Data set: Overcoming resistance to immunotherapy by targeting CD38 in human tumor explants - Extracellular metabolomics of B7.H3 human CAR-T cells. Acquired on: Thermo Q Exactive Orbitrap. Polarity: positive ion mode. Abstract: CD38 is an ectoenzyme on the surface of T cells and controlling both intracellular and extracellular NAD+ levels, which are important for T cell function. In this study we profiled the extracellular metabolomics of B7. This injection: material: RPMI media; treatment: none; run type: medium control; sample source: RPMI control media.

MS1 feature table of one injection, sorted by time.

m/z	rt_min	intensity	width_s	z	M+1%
456.813	18.12	1.5e6	10	-	-
518.813	18.12	9.6e5	13	-	-
496.831	18.12	9.0e5	12	-	-
534.762	18.12	7.7e5	9	-	-
558.831	18.12	7.4e5	13	-	-
80.954	18.12	7.4e5	17	-	-
602.795	18.12	6.7e5	12	-	-
328.866	18.12	6.5e5	14	-	-
240.886	18.12	6.3e5	13	-	-
578.751	18.12	4.9e5	10	-	-
596.787	18.12	4.8e5	10	-	-
346.851	18.12	4.8e5	12	-	-
702.751	18.12	4.7e5	10	-	-
556.769	18.12	4.3e5	12	-	-
680.768	18.12	4.0e5	12	-	-
618.769	18.12	4.0e5	10	-	-
662.733	18.12	4.0e5	9	-	-
684.714	18.12	3.5e5	10	-	-
428.797	18.14	2.3e6	12	-	-
494.769	18.14	1.7e6	10	-	-
450.805	18.14	1.0e6	10	-	-
284.876	18.14	8.6e5	10	-	-
472.787	18.14	8.3e5	10	-	-
534.786	18.14	5.9e5	10	-	-
512.805	18.14	4.7e5	12	-	-
640.750	18.14	4.1e5	10	-	-
496.767	18.14	4.0e5	10	-	-
388.804	18.16	3.4e6	10	1	3
430.795	18.16	4.9e5	13	-	-
616.706	18.16	4.7e5	9	-	-
574.805	18.16	4.4e5	12	-	-
244.884	18.16	4.1e5	14	-	-
366.822	18.18	1.1e6	10	-	-
444.771	18.18	8.6e5	9	-	-
404.778	18.20	1.5e6	8	-	-
132.102	18.20	1.5e6	22	-	-
324.830	18.20	1.3e6	10	-	-
510.743	18.20	9.5e5	9	-	-
550.735	18.20	5.0e5	8	-	-
340.804	18.20	4.5e5	13	-	-
218.866	18.20	4.4e5	15	-	-
488.761	18.20	4.2e5	9	-	-
526.717	18.20	4.0e5	15	-	-
446.769	18.20	3.9e5	8	-	-
528.779	18.20	3.7e5	9	-	-
590.780	18.20	3.4e5	7	-	-
512.741	18.20	3.3e5	10	-	-
216.868	18.22	2.1e6	10	-	-
298.814	18.22	2.1e6	14	-	-
338.806	18.22	1.5e6	15	-	-
96.928	18.22	9.9e5	19	-	-
382.796	18.22	6.5e5	14	-	-
300.812	18.22	5.8e5	16	-	-
466.779	18.22	4.3e5	8	-	-
260.858	18.22	3.8e5	15	-	-
420.752	18.22	3.5e5	6	-	-
428.821	18.22	3.3e5	13	-	-
406.776	18.22	3.3e5	15	-	-
460.745	18.22	3.3e5	17	-	-
354.780	18.24	3.2e5	14	-	-
105.042	18.26	9.8e5	6	-	-
79.990	18.26	5.2e5	6	-	-
146.932	18.28	3.6e5	7	-	-
210.089	18.39	4.8e5	23	1	10
250.051	18.41	2.7e6	21	1	7
132.077	18.45	6.8e5	5	-	-
360.170	18.53	1.3e6	21	2	33
356.856	18.55	8.2e5	17	-	-
544.247	18.61	5.3e5	61	-	-
290.124	18.63	1.5e6	55	1	15
74.097	18.63	6.3e5	41	-	-
396.849	18.65	4.7e5	25	-	-
234.918	18.67	3.4e6	5	-	-
83.060	18.67	2.6e6	17	1	5
274.910	18.67	2.0e6	24	-	-
98.071	18.67	7.7e5	11	-	-
318.900	18.67	7.6e5	5	-	-
252.928	18.67	5.3e5	5	-	-
380.875	18.67	4.6e5	24	-	-
334.874	18.67	4.1e5	5	-	-
208.939	18.67	4.0e5	5	-	-
402.883	18.67	3.7e5	5	-	-
81.045	18.67	3.7e5	31	-	-
74.060	18.67	3.5e5	102	-	-
272.113	18.81	5.8e5	62	-	-
144.928	18.85	2.8e6	24	-	-
98.071	18.85	8.4e5	8	-	-
340.882	18.85	7.9e5	29	-	-
85.076	18.85	6.7e5	7	-	-
186.944	18.85	5.1e5	5	-	-
122.006	18.85	4.6e5	5	-	-
226.937	18.85	3.9e5	7	-	-
120.972	18.85	3.5e5	5	-	-
144.066	19.03	7.5e5	105	-	-
98.071	19.09	4.2e5	8	-	-
122.006	19.09	4.0e5	5	-	-
234.077	19.17	1.2e6	73	1	9
147.113	19.19	3.5e5	126	-	-
343.145	19.25	3.0e6	31	2	31
600.285	19.27	6.6e5	73	1	26
155.107	19.29	3.4e5	80	-	-
228.196	19.31	5.3e5	102	-	-
171.113	19.33	3.5e6	48	-	-
172.133	19.33	2.6e6	102	-	-
202.180	19.33	7.3e5	103	-	-
158.154	19.33	6.3e5	103	-	-
194.115	19.33	5.2e5	50	-	-
128.107	19.33	4.1e5	80	-	-
149.071	19.33	3.8e5	80	-	-
149.024	19.39	6.5e5	73	-	-
171.149	19.43	3.4e5	117	-	-
123.040	19.57	2.8e6	72	1	5
164.067	19.57	1.2e6	72	1	12
98.071	19.57	7.6e5	6	-	-
141.051	19.57	6.4e5	10	-	-
122.006	19.57	4.2e5	5	-	-
120.972	19.57	3.9e5	5	-	-
82.014	19.57	3.6e5	5	-	-
124.041	19.57	3.6e5	11	-	-
222.109	19.61	1.9e6	22	1	8
109.101	19.63	4.2e5	73	-	-
83.060	19.67	2.6e6	5	1	5
88.076	19.67	1.3e6	26	1	5
74.097	19.67	1.0e6	26	-	-
81.045	19.67	3.7e5	7	-	-
300.645	19.71	2.2e6	80	1	6
114.092	19.71	1.8e6	73	-	-
239.139	19.71	1.7e6	73	-	-
176.092	19.71	8.2e5	103	-	-
152.047	19.71	8.2e5	102	-	-
132.066	19.71	6.1e5	103	-	-
125.071	19.71	6.0e5	103	-	-
168.138	19.71	5.4e5	102	-	-
144.982	19.71	4.9e5	80	-	-
146.154	19.71	4.0e5	103	-	-
119.090	19.71	4.0e5	104	-	-
407.189	19.71	3.7e5	20	1	16
187.144	19.71	3.3e5	97	-	-
156.077	19.73	1.4e6	73	-	-
190.108	19.73	5.1e5	73	-	-
158.093	19.73	3.3e5	80	-	-
296.926	19.75	3.8e5	70	-	-
374.904	19.77	5.4e5	54	1	16
241.155	19.77	3.4e5	73	-	-
392.288	19.77	3.3e5	117	1	20
130.050	19.79	3.3e5	73	-	-
130.159	19.85	3.4e6	103	1	8
202.217	19.85	1.6e6	103	1	10
126.055	19.85	8.1e5	104	-	-
200.201	19.85	5.3e5	103	1	14
194.118	19.89	3.7e5	72	-	-
198.001	19.91	4.0e5	70	-	-
337.172	19.93	3.6e5	67	-	-
351.938	19.99	3.3e5	44	1	17
